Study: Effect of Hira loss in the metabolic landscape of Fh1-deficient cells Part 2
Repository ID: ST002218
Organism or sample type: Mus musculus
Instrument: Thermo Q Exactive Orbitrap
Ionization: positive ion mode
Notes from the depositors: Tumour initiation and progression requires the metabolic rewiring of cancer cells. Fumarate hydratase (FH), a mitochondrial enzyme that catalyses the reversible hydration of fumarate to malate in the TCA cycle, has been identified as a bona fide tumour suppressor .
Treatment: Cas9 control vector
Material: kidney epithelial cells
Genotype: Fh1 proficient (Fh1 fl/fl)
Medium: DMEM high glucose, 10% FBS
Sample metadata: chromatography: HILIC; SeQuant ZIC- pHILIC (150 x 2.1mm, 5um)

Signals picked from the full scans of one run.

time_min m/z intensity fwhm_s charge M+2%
15.25 394.189 1.3e5 14 - -
15.25 767.258 1.3e5 15 - -
15.25 230.635 1.1e5 10 - -
15.27 129.139 4.0e5 14 - -
15.27 191.077 3.4e5 14 - -
15.27 203.223 2.2e5 8 - -
15.27 212.181 2.0e5 14 - -
15.27 293.218 1.8e5 8 - -
15.27 767.335 1.8e5 8 - -
15.27 706.367 1.1e5 11 - -
15.27 569.288 1.0e5 9 - -
15.30 270.148 2.4e5 47 - -
15.30 357.253 1.2e5 10 - -
15.32 157.170 5.0e5 241 - -
15.32 212.012 1.8e5 39 - -
15.32 705.938 1.3e5 13 - -
15.32 267.071 1.1e5 13 - -
15.34 404.236 2.6e5 324 - -
15.34 212.178 1.6e5 6 - -
15.36 88.076 7.9e5 161 - -
15.36 212.105 6.2e5 28 - -
15.38 128.071 2.0e5 228 - -
15.38 617.822 1.3e5 10 2 -
15.40 710.077 1.7e5 18 - -
15.47 212.058 1.2e5 23 - -
15.47 190.050 1.1e5 334 - -
15.53 98.984 7.8e5 15 - -
15.53 252.163 3.6e5 14 2 -
15.53 212.118 2.7e5 42 - -
15.53 212.066 1.5e5 14 - -
15.55 763.325 1.3e5 10 - -
15.59 706.082 1.3e5 13 - -
15.59 621.318 1.2e5 10 - -
15.61 403.232 1.1e6 325 - -
15.61 175.110 5.3e5 13 - -
15.61 831.113 2.5e5 16 - -
15.61 170.117 1.0e5 133 - -
15.63 787.073 1.7e5 13 - -
15.66 175.126 5.4e5 14 - -
15.66 175.184 1.9e5 9 - -
15.66 597.294 1.8e5 14 - -
15.66 70.064 1.3e5 15 - -
15.66 830.863 1.1e5 19 3 -
15.66 175.102 1.0e5 10 - -
15.68 158.092 5.2e5 14 - -
15.68 368.196 3.9e5 14 - -
15.68 116.071 3.7e5 20 - -
15.68 219.082 2.1e5 15 - -
15.68 706.225 1.5e5 17 - -
15.68 212.008 1.2e5 18 - -
15.68 108.081 1.2e5 217 - -
15.68 343.212 1.2e5 97 - -
15.68 202.180 1.2e5 338 - -
15.68 132.077 1.1e5 24 - -
15.70 197.101 7.8e5 14 - -
15.70 130.098 5.6e5 14 - -
15.70 295.078 2.8e5 13 - -
15.70 127.098 1.3e5 15 - -
15.70 203.223 1.3e5 10 - -
15.70 177.112 1.2e5 135 - -
15.70 349.230 1.1e5 6 - -
15.72 88.076 6.9e5 54 - -
15.72 317.059 2.3e5 13 - -
15.72 95.060 1.9e5 329 - -
15.72 112.087 1.6e5 37 - -
15.72 714.724 1.2e5 19 - -
15.72 157.108 1.2e5 14 - -
15.72 176.989 1.1e5 289 - -
15.74 193.143 4.6e5 389 - -
15.74 208.162 1.8e5 230 - -
15.74 415.036 1.1e5 9 - -
15.76 705.937 1.8e5 6 - -
15.76 763.400 1.7e5 14 - -
15.76 348.028 1.5e5 134 - -
15.76 175.140 1.3e5 9 - -
15.76 139.050 1.3e5 228 - -
15.76 175.094 1.2e5 9 - -
15.80 156.138 1.0e5 203 - -
15.83 153.091 1.0e5 86 - -
15.85 212.109 1.9e5 104 - -
15.85 400.223 1.1e5 10 - -
15.87 162.076 1.5e5 256 - -
15.89 189.135 1.0e6 13 1 -
15.89 98.984 7.9e5 18 - -
15.97 617.948 1.8e5 23 - -
15.97 218.984 1.2e5 119 - -
16.02 831.115 1.7e5 10 - -
16.04 276.196 7.1e5 357 - -
16.04 212.127 2.0e5 42 - -
16.04 212.078 1.8e5 20 - -
16.08 212.118 2.2e5 13 - -
16.08 830.944 1.5e5 29 - -
16.08 830.861 1.2e5 18 - -
16.08 708.801 1.1e5 15 - -
16.10 787.211 1.2e5 9 - -
16.14 763.398 1.3e5 14 - -
16.19 139.018 2.2e5 246 - -
16.19 212.112 1.4e5 27 - -
16.19 706.367 1.2e5 14 - -
16.21 212.106 4.4e5 119 - -
16.23 210.170 1.1e5 129 - -
16.25 111.067 1.7e5 285 - -
16.25 617.823 1.1e5 12 - -
16.27 262.907 3.1e5 119 - -
16.32 831.196 1.5e5 23 - -
16.32 212.009 1.2e5 14 - -
16.34 98.984 7.9e5 17 - -
16.36 212.125 1.8e5 37 - -
16.38 203.007 1.9e5 125 - -
16.40 212.064 1.9e5 32 - -
16.44 212.118 2.3e5 15 - -
16.44 111.055 1.9e5 296 - -
16.44 212.130 1.8e5 6 - -
16.46 708.945 2.5e5 13 - -
16.46 201.973 1.1e5 116 - -
16.55 98.984 7.8e5 10 - -
16.55 618.072 1.6e5 56 - -
16.55 223.954 1.4e5 112 - -
16.57 354.035 1.5e5 114 - -
16.57 709.015 1.4e5 10 - -
16.61 240.142 3.1e5 324 - -
16.63 708.873 1.1e5 9 - -
16.63 828.256 1.1e5 10 - -
16.66 98.984 7.6e5 8 - -
16.68 277.199 1.6e5 147 - -
16.70 212.063 2.0e5 20 - -
16.70 212.078 1.4e5 23 - -
16.72 212.112 1.2e5 8 - -
16.74 830.947 1.5e5 11 - -
16.74 763.323 1.1e5 5 - -
16.76 183.975 1.1e5 116 - -
16.81 279.159 4.0e5 362 - -
16.83 217.107 3.5e5 335 - -
16.83 174.992 3.0e5 364 - -
16.83 253.179 1.7e5 260 - -
16.85 88.076 6.6e5 37 - -
16.85 252.003 1.1e5 226 - -
16.91 831.361 1.0e5 9 - -
16.95 212.081 1.8e5 64 - -
16.97 136.112 2.1e5 354 - -
16.97 831.028 2.0e5 10 - -
17.00 275.103 1.3e5 112 - -
17.02 100.039 1.2e5 147 - -
17.04 98.984 8.0e5 24 - -
17.04 123.040 4.5e5 218 - -
17.04 164.067 3.7e5 222 - -
17.06 212.127 1.6e5 14 - -
17.08 212.012 1.1e5 49 - -
17.10 212.064 1.9e5 22 - -
17.10 152.128 1.4e5 145 - -
17.13 107.070 1.3e5 218 - -
17.15 200.172 3.2e5 234 - -
17.17 177.054 1.6e5 270 - -
17.17 212.118 1.4e5 19 - -
17.17 97.991 1.2e5 146 - -
17.17 617.822 1.1e5 8 - -
17.19 212.128 1.5e5 8 - -
17.19 212.078 1.2e5 19 - -
17.21 212.124 1.3e5 31 - -
17.23 236.112 1.1e5 151 - -
17.30 212.078 1.4e5 24 - -
17.34 149.023 5.0e5 382 - -
17.34 117.091 1.7e5 355 - -
17.40 425.214 2.1e5 124 - -
17.40 287.149 1.7e5 224 - -
17.45 88.076 6.8e5 22 - -
17.45 142.948 6.2e5 140 - -
17.45 241.154 5.5e5 379 - -
17.45 235.080 3.6e5 125 - -
17.45 256.165 1.8e5 128 - -
17.45 103.131 1.5e5 340 - -
17.45 212.009 1.2e5 27 - -
17.47 98.984 8.2e5 29 - -
17.47 250.051 5.7e5 93 - -
17.47 344.034 3.6e5 233 - -
17.47 346.031 3.4e5 337 - -
17.47 284.889 1.4e5 41 - -
17.49 830.945 1.1e5 9 - -
17.51 708.801 1.1e5 13 - -
17.55 618.199 1.1e5 9 - -
17.55 183.102 1.1e5 130 - -
17.57 168.069 2.4e5 5 - -
17.57 143.040 1.8e5 134 - -
17.57 212.127 1.6e5 14 - -
17.57 831.111 1.4e5 11 - -
17.57 212.060 1.3e5 14 - -
17.59 212.118 1.5e5 34 - -
17.62 212.065 1.3e5 14 - -
17.62 222.921 1.2e5 37 - -
17.64 164.930 6.7e5 55 - -
17.64 88.076 6.3e5 15 - -
17.64 112.112 2.3e5 64 - -
17.64 216.066 2.1e5 111 - -
17.64 186.944 1.7e5 32 - -
17.64 140.971 1.6e5 41 - -
17.64 306.870 1.4e5 6 - -
17.64 244.902 1.1e5 18 - -
17.64 144.927 1.0e5 43 - -
17.66 226.904 4.9e5 8 - -
17.66 186.912 4.6e5 8 - -
